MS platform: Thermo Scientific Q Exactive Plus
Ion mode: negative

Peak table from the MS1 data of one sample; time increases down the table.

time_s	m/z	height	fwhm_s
496	307.1664	1.4e5	4
497	461.1851	5.0e5	3
497	255.1240	1.4e5	3
497	361.1295	8.7e4	3
497	337.1771	2.4e5	3
497	203.0327	9.4e4	5
498	529.3384	3.5e5	6
498	913.5393	3.2e5	7
498	280.9755	9.3e4	6
498	231.1603	9.0e4	3
498	325.9731	7.1e4	5
499	146.9660	6.5e5	13
499	273.1710	1.3e5	4
499	431.2110	3.0e5	3
499	135.0452	2.0e5	5
499	91.0553	8.7e4	5
500	355.1036	2.9e5	4
500	245.1395	7.2e5	3
500	146.9660	6.1e5	4
500	473.2770	1.5e5	5
500	203.1291	1.4e5	3
500	837.4823	7.4e4	8
501	513.3434	1.6e5	3
501	385.1505	4.9e5	3
501	312.1455	1.9e5	4
502	492.1812	1.5e5	5
502	401.0848	7.2e4	3
502	238.0777	8.2e4	20
503	867.5308	5.2e5	3
503	431.1558	2.6e5	3
503	960.5607	1.7e5	3
503	104.8398	7.7e4	3
505	243.1238	7.9e5	5
505	401.1819	8.9e4	3
505	321.1820	8.8e4	8
505	367.1874	7.2e4	10
506	343.2126	2.7e5	5
506	957.5496	3.2e5	6
507	387.1674	2.0e5	4
507	545.2582	1.9e5	3
507	528.2676	1.4e5	3
507	486.2531	3.0e5	3
507	547.2948	9.8e4	3
508	337.1770	4.1e5	3
508	137.0244	1.7e5	4
508	431.2109	1.7e5	3
508	445.1352	1.0e5	3
508	261.1609	7.8e4	3
508	305.1508	7.7e4	3
509	238.1087	1.2e5	4
509	288.1278	8.8e4	3
509	146.9660	6.2e5	9
509	459.2251	4.3e5	3
509	346.1774	9.0e4	3
509	477.2356	8.4e4	4
510	499.3280	1.4e5	3
510	558.3297	1.3e5	3
510	331.2241	1.1e5	3
510	521.2077	1.1e5	7
511	207.9187	7.2e4	138
511	911.5598	4.4e5	3
511	271.1666	1.4e5	3
511	1004.5888	1.4e5	3
512	197.8081	1.4e5	4
512	429.1953	1.2e5	5
512	195.8110	1.1e5	5
514	146.9660	6.2e5	7
514	461.1853	1.4e5	3
514	1001.5777	2.7e5	6
514	485.2220	1.8e5	3
514	293.1033	1.0e5	3
514	483.2042	8.3e4	3
515	255.0877	1.2e5	4
515	527.3230	7.2e4	6
516	429.1767	4.4e5	3
516	399.1297	2.4e5	4
516	466.2347	2.3e5	3
518	332.1406	1.0e5	3
518	505.3285	9.3e4	3
518	346.1773	7.8e4	3
518	387.2136	7.4e4	3
518	305.1508	3.2e5	4
518	197.8081	1.1e5	6
519	475.1822	4.4e5	3
519	955.5704	3.8e5	3
519	387.1849	1.3e5	3
519	1048.6167	1.2e5	4
520	343.0859	1.5e5	4
520	531.2352	7.9e4	3
521	273.1710	1.4e5	4
521	1045.6055	2.3e5	7
521	677.2831	2.1e5	3
521	815.4157	1.4e5	5
521	347.1615	9.6e4	3
521	412.1515	7.4e4	3
521	200.1294	1.1e5	4
522	413.2004	2.7e5	3
523	489.1614	1.1e5	4
523	288.1276	1.6e5	3
523	315.1353	1.4e5	3
523	397.2231	9.5e4	4
524	199.0976	8.1e5	4
524	607.3139	1.9e5	9
524	529.3385	7.4e4	9
525	380.1462	6.8e5	3
525	466.2345	3.4e5	3
525	402.1669	9.8e4	3
525	155.1078	8.2e4	4
525	999.5980	3.2e5	3
525	385.1386	1.5e5	3
525	1092.6233	1.1e5	3
526	429.1952	1.6e5	4
527	319.1663	7.9e5	4
527	257.1661	5.3e5	4
527	365.1718	4.7e5	4
527	301.1559	1.9e5	5
527	513.3434	1.3e5	4
527	382.1621	1.1e5	4
527	289.1559	1.0e5	5
528	229.0813	3.3e5	3
529	484.2090	3.9e5	6
529	401.2006	1.8e5	3
529	445.1903	1.3e5	5
529	839.4984	7.1e4	3
530	473.2031	4.2e5	3
530	443.1562	2.3e5	4
530	468.2506	1.2e5	3
531	1089.6129	1.9e5	6
531	547.2948	1.1e5	7
531	651.3049	8.5e4	3
532	146.9660	6.4e5	12
532	519.2084	6.0e5	3
532	389.1243	9.8e4	3
532	1136.6509	7.5e4	3
532	1043.6262	2.4e5	4
532	431.2110	1.8e5	4
532	393.2648	1.2e5	3
532	196.0616	8.7e4	4
533	179.0351	8.6e4	10
533	609.3293	7.3e4	5
534	200.1293	2.3e5	4
534	443.1745	1.1e5	6
534	359.1712	1.2e5	7
536	243.1237	8.6e5	3
536	457.2091	3.6e5	4
536	489.2163	1.1e5	3
536	469.2805	1.4e5	3
536	533.1876	1.0e5	4
536	423.2751	8.5e4	4
536	289.1558	7.7e4	5
537	319.1662	5.8e5	4
537	257.1660	3.2e5	4
537	365.1717	2.7e5	5
537	287.1500	1.3e5	3
537	301.1558	1.2e5	4
537	382.1618	8.8e4	4
537	513.3431	1.2e5	4
537	1133.6393	1.7e5	6
537	301.1194	1.3e5	5
538	883.5264	8.2e4	3
539	1163.6869	8.1e5	3
539	229.1081	1.2e5	3
539	416.1979	2.9e5	3
539	1087.6332	2.0e5	4
539	529.3383	1.4e5	6
540	431.2112	1.2e5	3
540	333.1457	5.4e5	4
540	429.1952	2.4e5	3
542	517.2292	3.2e5	3
542	347.1615	2.1e5	4
542	319.1303	9.5e4	3
542	273.1710	7.6e4	5
542	380.1465	4.9e5	3
542	501.2168	2.7e5	4
542	385.1384	1.2e5	4
542	402.1671	7.8e4	3
543	487.1823	2.1e5	4
543	245.1396	1.4e5	4
543	401.2004	9.1e4	5
544	563.2346	7.7e5	3
544	447.2059	3.3e5	4
544	187.8611	2.9e5	93
544	189.8582	1.9e5	26
544	1177.6669	1.2e5	6
544	160.8420	1.1e5	27
544	162.8391	1.0e5	27
544	580.2248	7.2e4	4
545	1131.6604	1.8e5	3
545	379.0833	1.3e5	3
545	621.3292	8.4e4	3
545	197.8080	7.1e4	10
546	927.5549	8.8e4	3
547	499.3278	1.2e5	5
547	577.2138	9.5e4	7
548	483.3327	7.5e4	4
548	303.0875	7.2e4	4
549	487.2374	2.9e5	4
549	345.2283	1.8e5	5
550	382.1619	2.4e5	3
550	453.2856	1.1e5	3
